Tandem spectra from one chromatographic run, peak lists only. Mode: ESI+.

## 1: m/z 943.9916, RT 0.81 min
115.0395 26
224.0882 10
269.0235 8
524.7675 7
645.9589 11
678.8592 10
713.2042 17
871.6722 7
921.9943 9
943.9833 100

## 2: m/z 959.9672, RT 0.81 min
478.7693 19
517.7799 25
551.7052 22
572.1807 21
586.8118 19
689.1119 31
702.7972 17
716.9011 17
833.5901 17
843.1104 11
844.7145 14
862.7600 9
880.7078 14
883.9297 14
921.9937 11
958.0720 22
959.9651 100

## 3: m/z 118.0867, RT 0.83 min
98.0143 42
118.0852 100

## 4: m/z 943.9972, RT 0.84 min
208.0894 9
228.1124 16
479.6561 6
647.9347 7
774.6036 3
782.4597 9
923.3201 6
941.6964 4
943.9974 100

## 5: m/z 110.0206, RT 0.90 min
82.9941 23
87.0029 4
90.5266 20
98.5126 100

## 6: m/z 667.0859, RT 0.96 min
227.9927 10
273.9169 8
308.9453 5
331.9478 14
349.9691 12
352.0233 6
393.9725 5
425.0243 8
456.2541 3
478.9878 6
540.0153 10
558.0015 7
622.0275 100
623.0344 18
626.3863 8

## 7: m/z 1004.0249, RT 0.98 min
263.9795 21
276.8130 18
564.6339 9
596.7141 10
644.0140 16
669.6505 15
710.8711 12
742.6057 13
747.9738 20
794.5889 17
821.7008 10
823.4506 8
905.1325 10
925.0022 3
942.8296 12
943.9879 100
944.1204 9
944.9838 26
945.0757 16
946.0024 17

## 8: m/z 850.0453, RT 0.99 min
175.9984 16
245.9407 16
299.9205 10
321.1560 5
373.8857 10
476.7780 10
543.9422 6
544.9741 4
552.0913 6
563.9700 10
613.1005 11
655.9795 13
675.9922 20
681.6984 10
721.3871 12
807.9459 14
808.0060 100
808.9968 12
809.0347 10
810.0378 9

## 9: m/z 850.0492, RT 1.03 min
226.1051 12
228.1165 10
228.9061 10
391.9849 14
404.8771 8
655.9681 6
735.0160 10
787.6119 6
808.0013 100
808.0903 13
809.0120 21
809.8906 3
810.2889 3
813.8755 7
850.0557 16

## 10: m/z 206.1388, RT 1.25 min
95.0646 14
103.0750 12
128.9480 7
135.9423 8
145.9287 8
170.1176 17
188.1345 7
206.1366 100

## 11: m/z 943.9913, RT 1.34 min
281.2113 9
474.7665 5
504.6705 6
600.5786 5
624.3192 3
626.3390 5
669.7584 4
677.9673 7
741.8826 9
762.7933 5
763.5548 6
828.4896 7
839.9911 4
852.9787 11
878.5471 3
943.9954 100

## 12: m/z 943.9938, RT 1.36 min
469.5485 9
489.9818 9
603.8776 8
639.7774 10
699.9587 10
791.2882 2
848.5741 6
887.8721 6
943.9837 100

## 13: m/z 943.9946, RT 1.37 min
170.0786 19
189.0530 16
340.9450 15
342.9092 12
586.7664 8
612.8465 8
666.7825 8
748.7720 8
808.4962 8
926.7044 2
943.9940 100

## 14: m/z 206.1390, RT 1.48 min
111.0404 11
128.9524 12
178.9636 15
206.1364 100

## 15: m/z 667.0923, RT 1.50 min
226.1077 4
226.9713 5
227.9229 6
270.9212 5
289.9464 2
291.9379 3
309.9455 4
310.8867 4
373.9633 3
415.9820 5
430.1041 4
477.9940 15
537.0015 3
539.9929 4
586.8950 4
587.7159 4
602.0415 6
622.0327 100
622.0974 6
623.0334 14
623.0817 3
624.0201 7

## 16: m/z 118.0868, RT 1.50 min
118.0853 100
118.1169 20

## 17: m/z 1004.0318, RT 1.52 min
624.9402 6
632.9033 7
665.9766 8
694.9218 4
707.2059 8
740.5441 4
752.3557 9
765.5260 4
796.5777 11
894.7928 9
910.0604 9
943.9854 100
945.0146 15
946.0183 2
966.6027 4

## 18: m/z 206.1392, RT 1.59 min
145.9302 26
151.1482 19
186.9602 11
188.1230 16
206.1366 100

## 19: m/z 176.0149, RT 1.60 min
106.9867 4
116.9769 13
130.0268 13
156.9626 12
157.0284 6
158.0025 100
158.9611 22
176.0152 29

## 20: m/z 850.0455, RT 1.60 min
177.0053 7
226.1115 16
236.9517 12
254.9699 17
275.0529 16
454.9154 4
534.9413 20
535.1620 10
538.0906 16
543.9501 15
574.0127 6
593.6071 8
636.9456 10
652.8274 8
675.9766 6
692.8815 6
720.6585 4
736.2238 12
807.9933 100
809.0060 23
811.4381 6
850.0356 44

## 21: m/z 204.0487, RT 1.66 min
104.0648 41
140.0823 25
166.9578 14
176.0211 24
181.9533 18
184.9748 23
186.1067 31
187.0227 70
187.1113 18
189.0161 10
204.0506 100

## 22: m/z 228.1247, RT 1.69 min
151.0710 83
159.9903 84
176.9603 100
186.9541 80
187.9535 60

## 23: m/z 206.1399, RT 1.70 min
145.9292 20
175.1510 16
186.9563 18
188.0255 27
189.0114 4
206.1365 100

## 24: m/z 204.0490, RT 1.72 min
76.0732 18
116.9502 10
145.9256 5
163.9400 7
174.1075 6
175.1064 4
184.9660 6
186.1107 8
186.9885 8
187.0203 47
193.1111 6
204.0495 100

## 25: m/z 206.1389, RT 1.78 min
122.9433 2
163.9425 10
165.1063 2
165.9973 1
170.1169 9
181.9422 10
186.9539 13
188.0280 8
189.1314 7
206.1366 100

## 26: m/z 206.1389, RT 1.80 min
96.9645 1
102.0536 16
170.1164 7
171.0984 7
171.1241 7
187.1143 8
188.0224 16
189.0208 7
206.1365 100

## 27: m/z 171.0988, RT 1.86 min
108.0102 19
125.9851 11
133.9656 6
148.0187 13
171.1001 100

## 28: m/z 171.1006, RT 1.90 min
129.9635 10
130.0029 3
171.0985 100

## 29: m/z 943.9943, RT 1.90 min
228.1226 10
264.9019 7
448.7579 6
523.7798 5
573.1803 14
623.0270 6
676.8518 8
680.3013 6
716.6392 9
728.0013 5
729.0771 4
814.5315 7
825.8572 5
849.5777 6
888.6448 4
931.8579 7
942.3724 6
943.9863 100

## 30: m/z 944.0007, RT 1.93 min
264.9906 11
308.0179 4
462.9940 11
467.8146 6
569.6858 9
580.0861 5
593.8946 6
650.0460 7
685.7555 8
748.7444 11
764.3566 4
767.9161 3
774.4722 4
776.9054 5
779.1570 5
943.9955 100

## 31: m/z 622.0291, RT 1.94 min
170.0799 4
246.9163 3
247.9361 3
248.9928 4
250.9121 2
267.9406 3
281.2078 2
291.9343 2
311.9444 2
349.9713 3
373.9653 4
393.9793 3
455.9892 4
460.8730 3
475.9700 3
477.9910 5
487.7590 3
522.8916 4
528.9563 3
540.0042 12
541.0103 2
622.0341 100

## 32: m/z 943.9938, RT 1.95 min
525.6760 5
572.8143 5
575.7862 10
688.9693 8
719.5984 5
792.5993 8
871.4927 6
940.6707 4
944.0043 100

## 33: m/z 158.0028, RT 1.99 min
106.9900 16
113.9677 15
116.9744 13
125.0055 24
125.0915 5
158.0012 100

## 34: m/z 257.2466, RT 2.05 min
101.0578 20
151.0580 13
163.0693 5
165.0866 50
181.0456 20
183.1035 21
195.1046 38
227.1269 100
237.9136 21
257.2439 90

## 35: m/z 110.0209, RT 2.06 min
77.9999 80
87.0032 100
96.0080 52
99.0106 65

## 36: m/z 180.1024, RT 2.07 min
121.0685 77
151.0388 18
151.0797 18
157.9913 7
180.1037 100

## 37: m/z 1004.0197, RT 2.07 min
228.1212 11
239.0297 10
411.8487 12
522.8661 9
554.0323 11
582.0156 11
584.0552 12
618.8026 22
622.2949 9
627.0215 13
733.6895 21
827.3895 19
857.9689 16
862.5920 11
880.8427 9
927.8188 13
943.9957 100
944.0804 7
945.0179 40
946.0068 24
947.0545 8
977.4058 10

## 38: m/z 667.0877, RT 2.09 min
229.9201 5
254.9279 6
267.9449 7
289.9535 5
295.2018 9
306.9345 4
330.9647 2
333.9524 5
348.9745 5
351.9503 9
354.1171 3
446.9964 4
465.1354 6
477.9853 5
481.9810 3
496.0009 6
539.9980 6
558.0145 17
618.8431 4
622.0265 100
623.0206 15

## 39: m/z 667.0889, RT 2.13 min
270.9186 7
311.9469 5
331.9568 6
373.9607 5
414.7365 5
423.0009 11
434.9760 6
475.9969 6
531.8425 6
540.0063 10
544.1047 6
548.1028 4
556.7380 6
558.0028 5
562.8632 6
608.9136 5
622.0253 100
623.0181 7
624.0341 4
624.4962 4
653.7411 12
657.9536 7

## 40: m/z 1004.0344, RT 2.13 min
226.1068 13
489.1287 13
514.9518 9
576.2568 4
748.5891 14
808.7515 11
893.5890 5
895.8510 3
943.9172 9
943.9976 100
944.9968 39
945.1031 11
945.7551 6
946.0397 6
985.0347 11

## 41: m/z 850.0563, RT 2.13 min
235.0140 17
249.1048 26
317.3627 21
339.9419 17
370.9853 15
543.9684 22
573.8846 22
607.9662 22
622.9323 16
637.7499 6
675.9677 33
676.9936 13
730.1144 16
808.0086 100
809.0110 66
813.2646 15
844.9188 4
846.3964 8

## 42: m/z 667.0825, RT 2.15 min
246.9949 6
270.0115 4
288.9513 6
290.9236 8
291.9377 7
342.8922 6
352.9408 3
377.9877 4
390.8647 4
393.9642 3
438.0078 4
477.9926 4
486.6823 7
540.0063 20
579.4670 5
585.1555 5
622.0361 100
622.2344 4
623.0189 16
623.0688 3
623.1054 5
625.5278 4

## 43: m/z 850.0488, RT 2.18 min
229.1201 11
425.7017 10
428.1896 8
431.1715 12
479.9999 11
514.6816 13
543.9631 9
544.9598 15
544.9928 11
643.9323 7
650.7128 9
656.9719 12
677.3586 10
684.9656 10
712.0128 11
788.6769 8
807.9949 100
808.5222 3
808.9979 9
811.7776 3
812.4290 3

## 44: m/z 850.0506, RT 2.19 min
228.1165 35
319.9297 8
352.8426 22
460.9727 21
580.0458 9
584.6494 7
638.6458 28
655.9705 25
666.2754 15
675.9733 16
804.0309 23
808.0151 100
808.9880 11
827.0560 5
850.0501 43

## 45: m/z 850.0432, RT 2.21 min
154.9905 14
175.9897 23
212.9107 27
250.9105 13
415.0664 5
432.9292 29
563.9733 20
602.0114 12
615.7720 15
655.9730 29
662.2148 22
670.4120 14
675.9777 23
676.9800 8
677.0339 28
714.6168 10
807.9976 100
808.8781 14
809.0015 31
809.8163 8
809.9512 22
840.7431 22

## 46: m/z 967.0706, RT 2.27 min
297.9364 3
341.9328 4
433.9338 3
545.9691 3
565.9606 3
677.9739 5
679.9710 2
789.9803 10
790.9800 2
922.0075 100
923.0092 27
924.0032 7
963.9960 3

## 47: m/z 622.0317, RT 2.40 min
204.9731 3
227.9332 3
228.9206 5
229.9221 4
254.9250 3
270.0094 3
272.9368 3
289.9397 11
290.9400 3
331.9450 4
345.9679 5
373.9629 4
456.0020 4
475.9921 4
477.9924 3
478.9668 4
526.1202 4
540.0016 17
558.0165 4
585.9662 3
586.1266 4
622.0286 100

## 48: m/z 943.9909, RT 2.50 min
265.2151 16
434.7061 6
484.6662 7
487.7416 13
492.6920 18
565.8657 23
571.1102 15
591.0009 11
644.6838 23
656.9772 18
698.0221 11
761.9172 9
780.9210 14
786.6509 15
816.9767 11
844.7429 8
851.0679 15
886.3621 23
943.9882 100

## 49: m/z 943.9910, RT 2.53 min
228.1242 14
266.8115 16
437.9878 14
523.5153 13
564.0364 12
577.8770 17
615.6281 20
641.9376 9
657.9532 12
712.8007 9
766.9771 10
922.0038 12
942.0605 10
943.9955 100

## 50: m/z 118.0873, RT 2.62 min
77.0076 12
100.0735 5
101.0234 12
118.0871 100

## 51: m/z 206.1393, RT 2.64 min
123.0534 9
169.1057 13
170.1151 6
184.9690 14
186.9545 6
188.1259 10
190.0847 10
206.1359 100

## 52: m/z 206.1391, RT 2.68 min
115.9732 11
174.1095 7
183.9446 11
186.9607 5
188.1277 25
206.1402 100

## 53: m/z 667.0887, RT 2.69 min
267.9412 6
269.9358 7
291.9686 5
329.9468 10
336.9068 8
342.2485 8
348.9991 11
351.8563 11
379.9615 7
413.9946 11
415.9667 4
429.0940 5
432.8995 4
433.9540 5
475.9753 6
489.8979 8
520.9861 8
539.9890 7
549.0632 9
598.2198 4
622.0295 100
624.0220 4

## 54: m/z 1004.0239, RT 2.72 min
144.9314 12
229.1115 5
231.1044 22
291.2123 19
623.8530 20
681.6510 21
720.7318 13
795.5648 9
852.9307 17
866.6907 16
928.5509 4
943.9859 100
944.9974 46
947.5236 7
949.0739 13
958.0032 7
966.8528 15

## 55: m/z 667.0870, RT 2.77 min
239.0869 9
253.0833 9
254.9224 12
293.0471 14
299.9407 8
308.9940 9
361.9581 8
371.2726 11
384.4521 10
444.9939 8
458.9866 9
475.9874 9
510.0108 12
540.0060 12
561.7629 8
588.7534 8
602.3300 10
606.7230 10
619.1903 14
622.0239 100
623.0172 11
624.0211 17

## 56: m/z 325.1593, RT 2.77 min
220.8177 12
266.0927 13
268.2627 12
283.2526 9
305.2248 12
325.1628 100

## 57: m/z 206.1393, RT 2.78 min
127.9597 19
143.9931 75
145.1095 49
158.1066 33
163.9432 100
171.1279 66
182.0116 69
188.1284 86
193.0100 16

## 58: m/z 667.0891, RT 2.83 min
199.1025 5
225.9371 6
270.9797 7
296.0597 10
309.9573 11
393.9853 8
423.9956 6
455.9810 9
456.0097 7
513.7530 6
539.9996 10
546.6779 6
558.0098 8
601.9830 6
622.0319 100
622.1418 8
623.0250 7
624.0386 6
628.0538 8

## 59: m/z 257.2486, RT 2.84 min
103.0757 84
140.9035 66
150.1366 92
181.0836 100
197.0885 95

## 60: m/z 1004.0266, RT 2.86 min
169.0463 12
457.0706 4
490.6770 6
563.6455 14
612.6412 12
669.0146 6
692.9910 8
699.7979 3
716.7942 11
723.5069 5
753.9955 9
829.0425 4
833.1779 15
849.9410 5
870.8663 3
873.0123 8
940.9020 5
943.9874 100
944.0683 9
945.0601 17
945.1904 8
962.2943 5

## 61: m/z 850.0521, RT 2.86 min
319.9354 23
330.9436 9
380.9835 17
401.9817 9
405.9285 9
441.9263 11
471.9570 13
487.0265 9
509.1351 12
573.9487 18
576.6284 14
642.3206 21
655.9479 12
656.0101 15
681.4717 17
736.7741 14
740.2815 16
775.0060 13
789.8745 11
789.9849 9
807.9952 100
808.9920 14

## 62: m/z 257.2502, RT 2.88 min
97.0629 35
149.1265 15
163.0826 23
166.0275 20
188.0182 22
192.0936 5
197.9241 33
219.2068 31
239.2379 17
257.2478 100

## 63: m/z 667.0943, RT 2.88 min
173.0680 8
184.9645 7
249.9855 6
296.0641 6
413.7510 8
413.9658 6
414.9662 5
441.1478 8
446.0865 10
475.9959 7
477.9776 13
512.1368 5
550.6705 9
558.0175 12
569.7709 5
591.9326 7
597.9672 13
622.0291 100
622.1232 9
625.0346 5
628.0964 7
652.9802 9

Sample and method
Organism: Homo sapiens
MS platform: maXis
Preparation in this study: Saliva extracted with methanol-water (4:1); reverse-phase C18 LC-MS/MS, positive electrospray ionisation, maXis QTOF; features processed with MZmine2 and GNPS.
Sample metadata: clinical group: healthy, caries free; method: C18 reverse phase, ESI positive, maXis; extract: methanol-water (4:1); dentition stage: Mixed; material: saliva
Project: Children Saliva
